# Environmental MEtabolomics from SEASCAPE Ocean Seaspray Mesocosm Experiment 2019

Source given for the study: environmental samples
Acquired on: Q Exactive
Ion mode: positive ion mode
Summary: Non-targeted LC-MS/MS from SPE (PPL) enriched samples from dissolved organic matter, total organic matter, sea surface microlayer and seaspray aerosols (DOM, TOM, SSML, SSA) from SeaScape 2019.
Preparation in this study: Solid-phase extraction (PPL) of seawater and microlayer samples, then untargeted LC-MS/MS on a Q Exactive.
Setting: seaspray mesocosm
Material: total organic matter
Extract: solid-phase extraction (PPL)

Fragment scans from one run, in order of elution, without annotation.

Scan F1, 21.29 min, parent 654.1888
Ion m/z	494.169	520.070	520.148	521.151	533.239	552.177	578.159
Abund	477	1038	9999	2069	242	422	552

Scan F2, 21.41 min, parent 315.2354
Ion m/z	314.019	314.081	315.016	315.082
Abund	215	1570	1172	9999

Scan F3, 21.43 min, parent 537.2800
Ion m/z	435.260	436.258	437.261	448.220	449.223	463.242	465.292	508.296	509.283	537.277
Abund	152	399	690	188	471	160	181	339	2010	9999

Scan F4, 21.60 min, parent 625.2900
Ion m/z	501.223	505.252	537.280	545.272	546.276	547.194	547.278	566.283	575.276	607.306
Abund	965	1064	1935	1070	1069	1005	9999	1079	3127	1385

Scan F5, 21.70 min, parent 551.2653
Ion m/z	475.251	477.242	478.236	479.241	501.229	502.249	507.291	508.294	533.273	534.276
Abund	6425	3065	7470	2457	4893	1913	9999	3150	8601	2857

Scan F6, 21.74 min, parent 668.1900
Ion m/z	508.153	520.155	522.147	535.157	536.164	548.166	549.169	607.196	608.093	608.193
Abund	1481	1444	4736	2712	2024	5727	2287	1727	1440	9999

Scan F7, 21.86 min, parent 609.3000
Ion m/z	461.228	462.235	463.239	489.260	547.287	548.274	549.172	549.208	549.277	577.289
Abund	982	1060	1119	360	490	1918	511	760	9999	449

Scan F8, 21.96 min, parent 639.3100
Ion m/z	461.225	505.262	537.278	545.270	546.258	547.194	547.279	565.272	575.276	607.304
Abund	690	544	1505	839	1725	983	9999	1482	2954	595

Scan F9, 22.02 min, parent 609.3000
Ion m/z	461.227	462.234	463.240	494.162	495.156	547.289	548.275	549.171	549.210	549.276
Abund	601	956	926	390	2215	565	1484	712	965	9999

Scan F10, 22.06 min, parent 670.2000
Ion m/z	496.152	497.154	521.148	522.066	522.131	523.037	523.069	523.134	524.156	610.205
Abund	2937	537	485	574	8349	517	698	9999	774	1382

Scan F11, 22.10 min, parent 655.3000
Ion m/z	466.231	467.236	481.253	482.256	504.247	505.251	537.276	580.283	581.195	581.286
Abund	1224	2676	1355	1357	1308	2717	2829	1788	1216	9999

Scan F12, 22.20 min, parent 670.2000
Ion m/z	236.150	496.092	496.151	497.165	522.145	523.071	523.134	524.160	582.207	610.207
Abund	488	625	8412	564	2063	724	9999	647	620	3606

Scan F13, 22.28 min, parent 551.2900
Ion m/z	435.253	436.256	437.261	449.235	463.240	519.267	522.267	522.318	523.235	523.315
Abund	1077	2502	3570	2182	1219	1068	879	1321	954	9999

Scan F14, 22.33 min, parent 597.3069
Ion m/z	133.102	309.902	507.256	524.294	533.273	539.203	539.284	565.302	566.310	567.284
Abund	581	522	917	1339	1353	1237	9999	6420	2388	1706

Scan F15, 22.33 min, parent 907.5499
Ion m/z	104.107	459.218	533.192	533.272	592.291	593.205	593.299	811.603	871.464	871.635
Abund	2607	1106	1147	9691	3733	1516	9999	1092	1156	2993

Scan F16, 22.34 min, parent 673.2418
Ion m/z	434.247	444.193	485.175	499.205	533.273	537.224	569.252	571.233	586.257	595.235
Abund	6581	3606	5004	6962	9999	9911	9325	4074	8627	4904

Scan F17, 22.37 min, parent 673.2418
Ion m/z	434.246	485.175	499.188	526.190	533.254	537.204	569.231	571.212	586.253	595.229
Abund	6713	5488	5971	3076	9999	9638	9203	4692	8910	5424

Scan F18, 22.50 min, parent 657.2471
Ion m/z	144.102	236.150	237.153	428.338	446.348	447.351	493.179	519.197	579.216	607.211
Abund	1174	9999	924	3093	9950	2425	1034	925	6962	3125

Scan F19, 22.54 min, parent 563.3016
Ion m/z	435.255	436.258	447.217	461.234	507.283	517.260	534.263	535.325	536.325	563.302
Abund	1457	428	856	622	368	575	403	1837	692	9999

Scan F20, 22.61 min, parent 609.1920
Ion m/z	239.094	466.123	467.128	481.145	494.157	495.156	496.182	550.198	581.183	582.228
Abund	1133	1315	2468	1858	4917	9999	3425	1366	1365	3015

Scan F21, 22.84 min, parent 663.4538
Ion m/z	327.078	383.141	439.203	440.207	495.266	496.269	551.328
Abund	550	2820	7909	547	9999	954	673

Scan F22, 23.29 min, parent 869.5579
Ion m/z	459.219	460.236	519.253	532.264	533.190	533.255	592.270	593.159	593.202	593.297
Abund	1410	468	435	348	804	9999	2527	538	721	7621

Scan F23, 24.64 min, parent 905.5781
Ion m/z	493.237	507.253	553.256	567.150	567.281	595.279	626.300	627.203	627.309	791.413
Abund	1119	780	479	1175	9999	1770	3493	1446	9252	503

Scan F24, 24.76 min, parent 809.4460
Ion m/z	270.986	273.180	288.997	299.196	329.028	555.221	556.224	581.236	582.240	809.445
Abund	6752	2081	1435	2059	7826	9999	3120	7358	1929	1226

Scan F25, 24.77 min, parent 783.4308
Ion m/z	270.986	273.180	285.243	288.997	325.235	329.028	555.154	555.239	556.243	557.241
Abund	4050	3208	654	842	806	4182	1084	9999	2593	858

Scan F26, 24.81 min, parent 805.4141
Ion m/z	86.096	184.073	195.003	270.986	273.180	288.997	295.165	329.028	555.239	577.226
Abund	1216	4538	2780	6742	2773	1345	3186	7636	9999	8803

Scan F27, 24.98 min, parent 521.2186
Ion m/z	172.952	190.963	210.967	228.979	246.989	311.190	329.200	429.170	447.182	465.193
Abund	1583	1671	854	3786	2375	2267	1124	934	9999	984

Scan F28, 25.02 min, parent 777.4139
Ion m/z	161.012	201.007	264.969	282.979	285.242	300.990	303.184	341.026	359.035	549.207
Abund	1482	2424	3674	9999	6030	9545	4038	1417	1555	2256
